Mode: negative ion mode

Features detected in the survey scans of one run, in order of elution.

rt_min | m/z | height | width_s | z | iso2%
0.63 | 103.922 | 1.2e1 | 3 | - | -
0.63 | 116.927 | 1.2e1 | 6 | - | -
0.63 | 218.865 | 7.1e0 | 2 | - | -
0.63 | 128.931 | 3.0e0 | 4 | - | -
0.64 | 270.866 | 6.1e0 | 3 | - | -
0.64 | 112.982 | 3.0e0 | 5 | - | -
0.65 | 206.969 | 2.5e1 | 5 | - | -
0.65 | 159.894 | 6.1e0 | 3 | - | -
0.65 | 142.945 | 3.0e0 | 3 | - | -
0.66 | 134.989 | 1.5e1 | 4 | - | -
0.67 | 118.988 | 1.6e1 | 2 | - | -
0.68 | 160.892 | 6.1e0 | 3 | - | -
0.71 | 988.781 | 4.8e1 | 4 | - | -
0.71 | 556.866 | 4.0e1 | 3 | - | -
0.71 | 406.903 | 3.8e1 | 3 | - | -
0.71 | 863.800 | 2.8e1 | 3 | - | -
0.71 | 780.771 | 2.6e1 | 3 | - | -
0.71 | 305.919 | 1.9e1 | 3 | - | -
0.71 | 1252.688 | 1.9e1 | 4 | - | -
0.71 | 688.785 | 1.6e1 | 4 | - | -
0.71 | 460.861 | 1.5e1 | 4 | - | -
0.72 | 906.763 | 4.5e1 | 3 | - | -
0.72 | 276.947 | 4.1e1 | 3 | - | -
0.72 | 678.789 | 3.6e1 | 3 | - | -
0.72 | 1136.710 | 3.0e1 | 3 | - | -
0.72 | 1022.714 | 3.0e1 | 3 | - | -
0.72 | 175.959 | 2.3e1 | 4 | - | -
0.72 | 790.768 | 1.9e1 | 3 | - | -
0.72 | 902.725 | 1.8e1 | 4 | - | -
0.72 | 216.964 | 1.6e1 | 3 | - | -
0.72 | 145.934 | 9.6e0 | 5 | - | -
0.73 | 792.775 | 5.3e1 | 3 | - | -
0.73 | 434.865 | 5.1e1 | 3 | - | -
0.73 | 976.793 | 4.5e1 | 3 | - | -
0.73 | 664.817 | 4.4e1 | 3 | - | -
0.73 | 1118.740 | 4.3e1 | 3 | - | -
0.73 | 749.830 | 3.9e1 | 3 | - | -
0.73 | 118.963 | 2.8e1 | 5 | - | -
0.73 | 879.769 | 2.8e1 | 3 | - | -
0.73 | 1234.726 | 2.6e1 | 3 | - | -
0.73 | 1250.678 | 2.3e1 | 3 | - | -
0.74 | 1351.687 | 1.9e1 | 2 | - | -
0.74 | 228.964 | 3.4e1 | 4 | - | -
0.79 | 1094.483 | 5.3e1 | 3 | - | -
0.80 | 1343.397 | 4.3e1 | 4 | - | -
0.87 | 107.992 | 5.3e1 | 5 | - | -
0.89 | 153.996 | 2.9e1 | 4 | - | -
0.89 | 124.983 | 2.6e1 | 4 | - | -
0.90 | 652.022 | 1.9e1 | 3 | - | -
0.96 | 145.949 | 5.2e1 | 3 | - | -
0.96 | 129.016 | 5.2e1 | 5 | - | -
0.96 | 117.017 | 3.2e1 | 8 | - | -
0.98 | 1298.196 | 4.6e1 | 3 | - | -
0.98 | 362.711 | 2.8e1 | 4 | - | -
0.99 | 461.968 | 5.1e1 | 4 | - | -
0.99 | 360.713 | 4.2e1 | 5 | - | -
1.00 | 316.740 | 5.0e1 | 4 | - | -
1.01 | 700.968 | 3.3e1 | 4 | - | -
1.01 | 684.227 | 2.9e1 | 4 | - | -
1.01 | 589.946 | 4.3e1 | 7 | - | -
1.01 | 429.997 | 2.7e1 | 4 | - | -
1.02 | 563.136 | 3.7e1 | 3 | - | -
1.03 | 142.996 | 4.7e1 | 19 | - | -
1.03 | 617.953 | 2.8e1 | 4 | - | -
1.03 | 614.954 | 2.3e1 | 5 | - | -
1.03 | 835.090 | 2.2e1 | 4 | - | -
1.03 | 161.047 | 1.9e1 | 3 | - | -
1.03 | 263.938 | 1.7e1 | 3 | - | -
1.03 | 725.901 | 1.7e1 | 6 | - | -
1.03 | 149.038 | 1.4e1 | 4 | - | -
1.04 | 659.876 | 5.0e1 | 6 | - | -
1.04 | 113.026 | 1.7e1 | 5 | - | -
1.04 | 135.022 | 1.2e1 | 4 | - | -
1.05 | 586.042 | 2.3e1 | 6 | - | -
1.06 | 590.953 | 2.8e1 | 5 | - | -
1.06 | 783.054 | 2.5e1 | 8 | - | -
1.06 | 425.996 | 2.0e1 | 7 | - | -
1.07 | 549.045 | 2.6e1 | 5 | - | -
1.07 | 493.987 | 1.7e1 | 7 | - | -
1.07 | 143.035 | 1.4e1 | 4 | - | -
1.07 | 803.157 | 1.0e1 | 3 | - | -
1.07 | 173.007 | 3.0e1 | 10 | - | -
1.07 | 263.934 | 2.4e1 | 5 | - | -
1.08 | 247.837 | 2.2e1 | 5 | - | -
1.08 | 145.010 | 1.9e1 | 7 | - | -
1.09 | 112.986 | 1.8e1 | 11 | - | -
1.10 | 134.015 | 1.1e1 | 3 | - | -
1.11 | 567.035 | 3.4e1 | 4 | - | -
1.11 | 324.881 | 1.7e1 | 4 | - | -
1.12 | 332.012 | 1.6e1 | 9 | - | -
1.12 | 135.974 | 1.2e1 | 6 | - | -
1.12 | 598.977 | 5.3e0 | 4 | - | -
1.12 | 560.006 | 4.1e1 | 7 | - | -
1.12 | 752.990 | 9.2e0 | 5 | - | -
1.13 | 137.007 | 4.2e1 | 12 | - | -
1.13 | 539.131 | 1.7e1 | 3 | - | -
1.13 | 486.955 | 1.4e1 | 6 | - | -
1.13 | 261.070 | 1.4e1 | 2 | - | -
1.13 | 111.004 | 9.7e0 | 13 | - | -
1.13 | 134.909 | 9.1e0 | 3 | - | -
1.14 | 467.989 | 1.5e1 | 5 | - | -
1.14 | 654.038 | 1.1e1 | 5 | - | -
1.15 | 525.943 | 2.6e1 | 8 | - | -
1.15 | 892.186 | 2.3e1 | 5 | - | -
1.15 | 566.156 | 2.0e1 | 5 | - | -
1.15 | 132.865 | 1.0e1 | 5 | - | -
1.16 | 950.930 | 2.1e1 | 4 | - | -
1.17 | 103.921 | 7.1e0 | 5 | - | -
1.18 | 173.010 | 1.4e1 | 8 | - | -
1.18 | 507.985 | 1.1e1 | 6 | - | -
1.18 | 128.035 | 1.1e1 | 8 | - | -
1.18 | 213.876 | 7.1e0 | 8 | - | -
1.18 | 579.012 | 6.1e0 | 3 | - | -
1.19 | 323.017 | 2.4e1 | 5 | - | -
1.19 | 399.935 | 1.9e1 | 4 | - | -
1.19 | 620.041 | 1.1e1 | 4 | - | -
1.19 | 326.886 | 7.1e0 | 4 | - | -
1.20 | 289.920 | 1.3e1 | 4 | - | -
1.20 | 652.897 | 1.3e1 | 2 | - | -
1.20 | 572.010 | 9.1e0 | 4 | - | -
1.21 | 207.914 | 1.2e1 | 4 | - | -
1.21 | 362.856 | 1.1e1 | 4 | - | -
1.22 | 132.869 | 5.1e0 | 3 | - | -
1.23 | 112.987 | 2.4e1 | 6 | - | -
1.23 | 417.942 | 1.7e1 | 6 | - | -
1.23 | 567.033 | 1.5e1 | 5 | - | -
1.23 | 135.971 | 1.5e1 | 4 | - | -
1.23 | 210.082 | 1.4e1 | 3 | - | -
1.23 | 868.959 | 1.3e1 | 6 | - | -
1.23 | 345.037 | 1.0e1 | 5 | - | -
1.23 | 561.911 | 1.7e1 | 2 | - | -
1.24 | 332.004 | 2.3e1 | 3 | - | -
1.24 | 143.043 | 1.5e1 | 5 | - | -
1.24 | 128.029 | 1.5e1 | 6 | - | -
1.24 | 632.960 | 1.4e1 | 8 | - | -
1.25 | 286.796 | 1.4e1 | 10 | - | -
1.26 | 452.036 | 3.0e1 | 4 | - | -
1.27 | 345.914 | 1.7e1 | 7 | - | -
1.27 | 116.924 | 1.1e1 | 6 | - | -
1.28 | 495.914 | 1.2e1 | 5 | - | -
1.30 | 488.983 | 2.8e1 | 7 | - | -
1.30 | 183.010 | 1.7e1 | 8 | - | -
1.31 | 137.007 | 5.0e1 | 20 | - | -
1.31 | 461.978 | 1.7e1 | 6 | - | -
1.31 | 191.995 | 1.2e1 | 4 | - | -
1.31 | 587.966 | 9.1e0 | 4 | - | -
1.32 | 440.945 | 2.8e1 | 8 | - | -
1.32 | 735.061 | 2.6e1 | 5 | - | -
1.32 | 1032.205 | 2.5e1 | 4 | - | -
1.33 | 254.072 | 2.8e1 | 5 | - | -
1.33 | 504.153 | 2.7e1 | 4 | - | -
1.33 | 308.072 | 2.6e1 | 6 | - | -
1.33 | 648.024 | 1.6e1 | 3 | - | -
1.34 | 226.872 | 9.6e0 | 7 | - | -
1.34 | 344.032 | 4.3e1 | 3 | - | -
1.34 | 1242.005 | 2.2e1 | 5 | - | -
1.34 | 718.029 | 1.4e1 | 3 | - | -
1.35 | 819.025 | 4.2e1 | 9 | - | -
1.35 | 1220.027 | 3.7e1 | 3 | - | -
1.35 | 225.985 | 1.4e1 | 7 | - | -
1.35 | 471.990 | 1.2e1 | 6 | - | -
1.35 | 636.878 | 1.2e1 | 2 | - | -
1.35 | 524.917 | 1.1e1 | 5 | - | -
1.35 | 781.025 | 8.1e0 | 5 | - | -
1.36 | 831.977 | 3.0e1 | 6 | - | -
1.36 | 752.022 | 1.0e1 | 4 | - | -
1.37 | 1212.008 | 2.5e1 | 7 | - | -
1.37 | 1219.035 | 2.2e1 | 6 | - | -
1.37 | 1244.017 | 1.5e1 | 6 | - | -
1.38 | 749.049 | 3.8e1 | 3 | - | -
1.38 | 930.930 | 8.1e0 | 4 | - | -
1.39 | 466.052 | 4.4e1 | 6 | - | -
1.39 | 248.841 | 2.5e1 | 6 | - | -
1.39 | 493.929 | 1.9e1 | 4 | - | -
1.39 | 1221.043 | 1.8e1 | 4 | - | -
1.39 | 387.535 | 1.8e1 | 2 | - | -
1.39 | 823.125 | 8.1e0 | 4 | - | -
1.40 | 769.049 | 4.7e1 | 3 | - | -
1.40 | 466.043 | 4.5e1 | 5 | - | -
1.40 | 1190.022 | 3.6e1 | 6 | - | -
1.40 | 779.077 | 3.3e1 | 4 | - | -
1.40 | 750.040 | 2.7e1 | 4 | - | -
1.40 | 247.835 | 2.5e1 | 12 | - | -
1.40 | 458.957 | 2.5e1 | 3 | - | -
1.40 | 821.012 | 8.0e0 | 6 | - | -
1.40 | 756.009 | 4.1e1 | 7 | - | -
1.40 | 717.997 | 2.8e1 | 4 | - | -
1.40 | 146.030 | 2.4e1 | 3 | - | -
1.40 | 168.889 | 1.3e1 | 8 | - | -
1.40 | 1182.013 | 9.1e0 | 4 | - | -
1.41 | 757.008 | 4.3e1 | 12 | - | -
1.41 | 789.019 | 3.3e1 | 4 | - | -
1.41 | 755.996 | 3.2e1 | 7 | - | -
1.41 | 404.030 | 1.1e1 | 4 | - | -
1.42 | 362.011 | 3.2e1 | 5 | - | -
1.43 | 1026.136 | 3.6e1 | 4 | - | -
1.43 | 697.112 | 3.5e1 | 7 | - | -
1.43 | 720.028 | 3.0e1 | 9 | - | -
1.43 | 845.988 | 2.1e1 | 4 | - | -
1.43 | 1107.056 | 2.1e1 | 4 | - | -
